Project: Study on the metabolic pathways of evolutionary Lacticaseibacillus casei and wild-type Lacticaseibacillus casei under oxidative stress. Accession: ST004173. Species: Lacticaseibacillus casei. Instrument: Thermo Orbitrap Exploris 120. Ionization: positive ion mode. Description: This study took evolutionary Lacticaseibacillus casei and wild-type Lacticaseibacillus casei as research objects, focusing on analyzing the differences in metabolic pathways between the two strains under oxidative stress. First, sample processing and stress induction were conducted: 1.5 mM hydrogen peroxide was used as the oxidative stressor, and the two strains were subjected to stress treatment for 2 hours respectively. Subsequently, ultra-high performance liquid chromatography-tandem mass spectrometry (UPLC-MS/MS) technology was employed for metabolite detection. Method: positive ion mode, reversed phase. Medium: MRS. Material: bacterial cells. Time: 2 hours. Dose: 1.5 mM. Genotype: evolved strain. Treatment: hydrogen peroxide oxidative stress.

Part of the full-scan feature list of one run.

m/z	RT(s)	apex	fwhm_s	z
124.086	32	3.4e6	3	-
115.579	32	3.0e6	2	-
181.605	32	2.2e6	2	-
102.571	32	8.5e6	2	-
275.171	32	4.7e6	2	-
138.089	32	3.6e6	2	-
175.089	32	3.3e6	2	-
181.600	32	3.1e6	2	-
138.581	32	2.5e6	2	-
153.094	32	2.4e6	2	-
232.140	32	1.5e7	3	1
218.150	32	1.4e7	3	1
265.176	32	1.3e7	3	-
116.071	32	1.1e7	1	-
248.160	32	6.8e6	2	1
109.579	32	6.7e6	3	-
121.068	32	6.7e6	1	-
114.061	32	6.2e6	2	-
116.574	32	5.1e6	2	-
107.053	32	4.8e6	2	-
261.156	32	4.6e6	3	-
129.102	32	4.4e6	2	-
117.576	32	4.3e6	2	-
122.586	32	3.2e6	2	-
212.103	32	3.0e6	2	-
278.135	32	2.5e6	3	-
145.097	32	2.4e6	2	-
137.076	32	2.3e6	2	-
295.150	33	1.1e7	2	1
213.098	33	9.4e6	2	-
215.088	33	9.3e6	1	1
234.145	33	8.7e6	3	1
146.081	33	7.9e6	2	-
231.065	33	7.7e6	2	-
276.155	33	5.9e6	2	-
227.114	33	5.0e6	2	-
115.087	33	4.4e6	2	-
262.140	33	3.8e6	2	-
241.129	33	3.6e6	4	-
246.156	33	3.4e6	5	-
243.109	33	3.4e6	2	-
325.161	33	3.2e6	2	-
262.151	33	3.1e6	2	-
168.082	33	2.5e6	2	-
148.110	33	2.5e6	2	-
276.166	33	2.4e6	2	-
246.041	33	2.3e6	2	-
175.107	33	2.1e6	1	-
315.188	33	2.6e6	1	-
318.130	33	2.2e6	2	-
112.087	33	2.1e6	3	-
331.148	34	6.9e6	2	1
359.165	34	3.0e6	1	-
365.188	34	2.2e6	2	-
259.064	34	9.1e6	2	1
178.059	34	8.0e6	3	1
177.061	34	3.5e6	2	-
427.152	34	2.9e6	2	-
353.130	34	2.9e6	2	1
455.158	34	2.8e6	2	-
347.122	34	2.6e6	2	-
443.126	34	2.2e6	2	-
185.069	34	2.2e6	3	-
343.025	34	1.2e7	2	1
327.052	34	1.1e7	2	1
275.038	34	6.8e6	2	-
200.041	34	6.0e6	3	-
411.013	34	5.5e6	2	1
358.999	34	5.4e6	2	-
395.039	34	5.1e6	2	1
479.001	34	4.8e6	2	1
546.988	34	4.0e6	2	1
463.026	34	3.3e6	2	-
426.987	34	3.3e6	2	-
614.975	34	2.6e6	2	-
531.014	34	2.6e6	2	-
193.035	34	2.5e6	2	-
202.069	35	9.6e6	4	1
362.926	35	8.0e6	2	-
430.914	35	5.5e6	2	-
216.014	35	5.4e6	2	-
582.863	35	4.6e6	2	-
223.024	35	4.0e6	2	-
498.901	35	3.5e6	2	-
494.974	35	3.5e6	2	-
562.961	35	3.1e6	1	-
650.851	35	2.9e6	2	-
491.033	35	2.8e6	2	-
291.012	35	2.8e6	2	-
630.949	35	2.8e6	1	-
718.838	35	2.1e6	2	-
378.900	35	1.5e7	2	1
394.874	35	1.5e7	2	1
158.964	35	1.4e7	2	-
462.862	35	1.2e7	2	-
326.887	35	1.1e7	2	-
310.913	35	1.1e7	2	-
446.888	35	1.1e7	2	1
371.032	35	9.0e6	2	1
106.951	35	8.9e6	2	-
189.160	35	8.5e6	3	1
530.849	35	8.1e6	2	1
478.836	35	7.6e6	2	-
287.070	35	7.4e6	2	1
410.848	35	7.3e6	2	1
514.875	35	7.3e6	2	-
355.058	35	6.3e6	2	1
598.837	35	6.2e6	1	-
546.823	35	6.0e6	2	-
179.090	35	5.7e6	3	-
294.939	35	4.8e6	2	-
507.007	35	4.1e6	2	1
614.811	35	4.1e6	2	-
439.019	35	4.0e6	2	-
574.994	35	3.9e6	2	-
682.798	35	3.8e6	1	-
666.825	35	3.7e6	2	-
522.981	35	3.3e6	2	-
494.810	35	3.2e6	1	-
590.968	35	3.2e6	2	-
423.045	35	3.1e6	2	-
750.786	35	3.0e6	1	-
194.033	35	3.0e6	3	-
734.812	35	2.9e6	1	-
562.797	35	2.7e6	1	-
658.956	35	2.5e6	2	-
726.943	35	2.2e6	2	-
630.785	35	2.1e6	2	-
698.772	35	2.1e6	2	-
274.873	35	1.1e7	2	-
190.912	35	9.8e6	2	-
188.176	35	8.6e6	2	1
303.044	35	6.7e6	2	1
251.031	35	5.4e6	2	-
342.861	35	4.8e6	2	-
387.006	35	4.5e6	2	1
124.923	35	4.2e6	2	-
454.993	35	2.9e6	2	-
319.018	35	2.7e6	2	-
276.871	35	2.3e6	2	-
426.822	35	2.2e6	2	-
606.942	35	2.2e6	2	-
248.891	36	7.5e6	1	-
218.042	36	6.7e6	3	-
316.879	36	6.1e6	1	-
332.853	36	5.7e6	1	-
349.231	36	5.2e6	2	1
400.840	36	3.8e6	1	-
468.828	36	3.4e6	1	-
371.213	36	3.1e6	3	-
232.917	36	3.1e6	1	-
384.866	36	3.0e6	1	-
348.827	36	2.9e6	1	-
452.854	36	2.9e6	1	-
484.802	36	2.8e6	1	-
536.815	36	2.7e6	1	-
416.814	36	2.6e6	1	-
300.905	36	2.6e6	1	-
196.048	36	2.3e6	3	-
359.153	36	2.1e6	2	-
196.878	36	1.4e7	2	-
265.112	36	5.5e6	1	-
264.865	36	5.2e6	1	-
164.930	36	4.5e6	1	-
212.852	36	4.4e6	1	-
271.952	36	3.2e6	1	-
357.250	36	2.7e6	2	-
181.962	36	2.7e6	1	-
301.963	36	2.7e6	1	-
135.977	36	2.2e6	1	-
198.876	36	2.1e6	1	-
192.999	36	6.1e6	1	-
165.988	36	4.2e6	1	-
317.060	36	3.7e6	1	-
193.983	36	3.6e6	1	-
150.014	36	3.4e6	1	-
149.993	36	3.3e6	1	-
295.078	36	3.3e6	2	-
333.034	36	2.6e6	1	-
300.863	36	2.4e6	1	-
348.080	36	2.1e6	1	-
142.948	36	9.2e6	2	-
158.922	36	8.6e6	2	-
278.881	36	8.2e6	1	-
432.222	36	7.3e6	1	-
177.025	36	6.4e6	1	-
262.907	36	6.2e6	1	-
176.116	36	6.0e6	5	-
171.017	36	5.2e6	1	-
174.896	36	4.5e6	2	-
294.855	36	4.1e6	1	-
158.092	36	3.9e6	5	-
398.840	36	2.8e6	1	-
287.244	36	2.8e6	1	-
189.135	36	2.5e6	1	-
219.026	37	1.3e7	1	-
323.011	37	1.2e7	1	-
155.043	37	1.1e7	1	-
188.035	37	8.6e6	1	-
162.076	37	7.8e6	2	-
